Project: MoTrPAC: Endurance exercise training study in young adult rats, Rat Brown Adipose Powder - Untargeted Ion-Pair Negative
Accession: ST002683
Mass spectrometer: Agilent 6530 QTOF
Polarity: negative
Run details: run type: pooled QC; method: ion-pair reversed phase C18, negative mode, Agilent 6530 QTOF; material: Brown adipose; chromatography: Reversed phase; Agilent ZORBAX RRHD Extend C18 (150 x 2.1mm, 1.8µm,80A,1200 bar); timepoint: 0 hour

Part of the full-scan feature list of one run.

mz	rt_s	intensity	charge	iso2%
59.015	18	2.1e4	-	-
310.204	18	1.7e4	1	-
980.017	37	4.2e5	1	4
982.992	37	1.1e5	1	5
1037.931	37	3.4e4	1	-
955.972	37	2.8e4	1	29
966.000	37	1.0e4	-	-
116.929	56	1.3e4	-	-
562.985	60	9.6e3	-	-
757.009	61	2.8e4	-	-
611.026	61	2.4e4	-	-
921.011	61	2.0e4	-	-
873.004	61	2.0e4	-	-
545.000	61	1.9e4	-	-
955.003	61	1.7e4	-	-
939.024	61	1.3e4	-	-
724.977	61	1.2e4	1	-
961.025	62	1.2e5	1	-
1043.025	62	7.9e4	1	-
1125.026	62	5.0e4	1	-
709.002	62	2.5e4	1	-
627.002	62	2.4e4	-	-
608.980	62	1.8e4	-	-
1034.965	62	1.7e4	-	-
857.024	62	1.5e4	1	42
526.979	62	1.2e4	-	-
888.979	62	1.2e4	-	-
806.978	62	1.2e4	1	68
970.979	62	1.0e4	-	-
1133.011	62	9.4e3	-	-
551.020	63	4.5e5	1	4
141.015	63	4.1e5	1	-
715.022	63	3.5e5	1	-
797.023	63	2.3e5	-	-
879.024	63	1.6e5	1	-
223.015	63	1.1e5	-	-
388.020	63	6.0e4	-	-
59.013	63	6.0e4	-	-
470.022	63	5.8e4	1	-
568.994	63	3.9e4	1	-
1060.001	63	3.7e4	1	-
896.998	63	3.4e4	1	-
404.991	63	1.6e4	-	-
484.992	64	2.3e5	1	10
320.990	64	5.6e4	1	9
567.996	64	5.3e4	-	-
1074.973	65	1.2e5	1	24
844.943	65	7.0e4	1	28
418.964	65	3.2e4	-	-
1106.920	65	2.4e4	-	-
860.916	65	1.8e4	1	43
1066.986	65	1.6e4	2	-
1164.964	65	1.2e4	1	-
1017.999	65	1.2e4	2	-
502.965	65	1.1e4	-	-
1116.477	65	9.3e3	-	-
1149.489	65	8.9e3	2	-
648.994	66	3.7e5	1	11
730.995	66	3.6e5	1	13
894.997	66	2.1e5	1	-
746.969	66	2.1e5	1	19
828.970	66	1.8e5	1	21
910.971	66	1.8e5	1	19
664.968	66	1.7e5	1	19
977.000	66	1.7e5	1	15
402.991	66	1.6e5	-	-
992.973	66	1.5e5	1	21
582.966	66	1.3e5	1	19
1058.999	66	1.2e5	-	-
1156.974	66	8.9e4	1	23
1141.000	66	8.1e4	-	-
1008.945	66	7.4e4	1	29
926.944	66	7.1e4	1	29
762.942	66	6.6e4	1	24
500.965	66	6.5e4	-	-
1090.946	66	6.2e4	1	28
814.000	66	6.0e4	1	-
1172.947	66	5.6e4	1	28
680.941	66	5.0e4	1	23
598.940	66	3.0e4	1	20
1024.919	66	2.6e4	-	-
942.918	66	2.2e4	1	37
1188.922	66	2.1e4	-	-
1107.985	66	1.7e4	1	-
1115.974	66	1.7e4	-	-
1197.976	66	1.6e4	-	-
778.916	66	1.6e4	-	-
1025.985	66	1.5e4	-	-
1148.988	66	1.5e4	1	-
1189.987	66	1.5e4	1	-
1033.973	66	1.4e4	-	-
389.022	66	1.4e4	-	-
984.986	66	1.4e4	1	-
943.983	66	1.3e4	1	-
1099.999	66	1.2e4	-	-
1123.961	66	1.2e4	-	-
1198.476	66	1.1e4	-	-
1082.963	66	1.1e4	2	-
1041.960	66	1.0e4	-	-
1010.006	66	1.0e4	-	-
1157.477	66	1.0e4	1	-
1026.920	66	9.6e3	-	-
1190.489	66	9.6e3	2	-
1108.489	66	9.5e3	2	-
1026.488	66	9.1e3	-	-
935.999	66	9.0e3	-	-
696.914	66	8.8e3	-	-
1000.961	66	8.8e3	1	-
936.990	69	3.0e4	1	-
854.989	69	2.9e4	1	-
690.985	69	2.8e4	1	-
839.015	69	2.7e4	-	-
1018.995	69	2.5e4	-	-
921.016	69	2.4e4	-	-
1143.002	69	1.8e4	-	-
952.963	69	1.6e4	-	-
1116.969	69	1.6e4	-	-
870.962	69	1.4e4	-	-
1167.020	69	1.4e4	-	-
1045.021	69	1.2e4	-	-
701.016	69	1.2e4	-	-
593.015	70	4.7e4	-	-
675.017	70	4.7e4	1	-
511.013	70	4.3e4	-	-
772.992	70	3.7e4	-	-
526.986	70	2.8e4	-	-
347.009	70	2.7e4	-	-
627.011	70	1.3e4	-	-
624.962	70	1.1e4	-	-
537.012	70	1.0e4	-	-
709.011	70	1.0e4	-	-
726.984	70	9.1e3	-	-
143.990	71	2.8e4	-	-
429.007	71	1.8e4	-	-
463.008	71	1.7e4	-	-
562.983	71	1.1e4	-	-
127.000	71	1.1e4	-	-
398.979	71	8.8e3	-	-
217.003	72	1.9e4	-	-
234.976	72	1.3e4	-	-
116.928	72	9.0e3	-	-
254.089	73	8.8e3	-	-
179.057	74	4.7e4	1	-
316.118	74	3.7e4	1	-
104.036	74	2.6e4	-	-
242.080	74	2.4e4	1	-
239.078	74	1.7e4	-	-
331.129	74	1.2e4	-	-
131.047	74	1.2e4	-	-
145.063	75	1.1e5	1	1
402.166	75	3.4e4	1	-
638.213	75	1.6e4	1	10
271.005	75	1.4e4	-	-
381.112	76	1.3e5	1	6
631.140	76	5.3e4	-	-
756.154	76	3.6e4	1	20
749.081	76	3.1e4	-	-
624.067	76	3.0e4	-	-
506.126	76	2.9e4	-	-
881.169	76	2.4e4	-	-
874.095	76	2.4e4	1	-
1006.182	76	1.6e4	-	-
214.050	76	1.5e4	1	-
763.227	76	1.4e4	1	18
1131.197	76	1.4e4	-	-
999.109	76	1.2e4	-	-
626.064	76	1.0e4	-	-
124.009	77	4.4e5	1	4
249.023	77	6.0e4	1	-
499.053	77	6.0e4	1	19
111.948	77	2.8e4	-	-
79.959	77	2.7e4	-	-
325.127	77	2.2e4	1	-
89.026	77	1.0e4	-	-
278.983	78	2.9e4	1	9
118.052	78	2.1e4	-	-
630.122	78	1.7e4	-	-
505.107	78	1.6e4	-	-
174.090	78	8.8e3	-	-
367.107	79	1.3e5	1	5
366.110	79	3.0e4	-	-
130.063	79	2.5e4	-	-
88.042	79	2.4e4	-	-
310.127	79	1.8e4	-	-
286.061	79	1.2e4	-	-
298.115	79	9.6e3	-	-
387.166	79	9.2e3	-	-
547.169	80	9.6e3	-	-
157.037	81	1.3e4	-	-
173.094	84	1.3e4	-	-
116.073	85	3.5e4	1	-
140.013	85	3.4e4	-	-
242.080	85	1.5e4	-	-
121.089	85	1.1e4	-	-
279.076	86	1.3e4	-	-
78.960	86	1.1e4	-	-
296.136	88	1.4e4	1	-
274.062	89	9.5e3	1	-
303.013	98	1.2e4	-	-
319.984	99	1.0e4	1	-
